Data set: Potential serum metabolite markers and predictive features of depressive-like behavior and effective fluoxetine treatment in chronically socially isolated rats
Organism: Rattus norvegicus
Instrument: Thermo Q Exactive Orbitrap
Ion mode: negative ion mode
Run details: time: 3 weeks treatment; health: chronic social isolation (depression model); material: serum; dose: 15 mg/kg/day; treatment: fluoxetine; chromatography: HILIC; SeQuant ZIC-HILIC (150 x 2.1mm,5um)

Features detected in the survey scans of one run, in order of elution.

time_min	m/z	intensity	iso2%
11.30	173.083	1.9e4	-
11.35	226.065	3.3e5	-
11.41	457.988	5.0e5	-
11.41	525.975	4.7e5	-
11.41	112.053	2.0e5	-
11.46	102.958	3.0e5	-
11.46	894.841	2.7e5	-
11.46	248.950	2.7e5	-
11.46	76.767	2.3e5	-
11.46	65.434	2.0e5	-
11.46	62.241	1.7e5	-
11.46	700.913	1.6e5	-
11.46	100.935	1.6e5	-
11.46	316.973	1.6e5	-
11.46	154.997	1.3e5	-
11.46	147.228	1.2e5	-
11.46	144.925	1.2e5	-
11.46	68.995	9.9e4	-
11.46	238.932	9.1e4	-
11.46	248.982	7.4e4	-
11.46	200.054	5.8e4	-
11.52	799.868	5.0e5	-
11.52	629.899	4.7e5	-
11.52	496.949	4.5e5	-
11.52	88.099	4.0e5	-
11.52	861.350	4.0e5	-
11.52	833.861	3.4e5	-
11.52	564.937	3.3e5	-
11.52	262.976	3.1e5	-
11.52	632.925	3.0e5	-
11.52	112.956	2.9e5	-
11.52	712.892	2.8e5	-
11.52	766.377	2.5e5	-
11.52	595.905	2.4e5	-
11.52	732.383	2.3e5	-
11.52	79.239	2.0e5	-
11.52	698.389	1.9e5	-
11.52	69.212	1.9e5	-
11.52	96.236	1.6e5	-
11.52	72.988	1.6e5	-
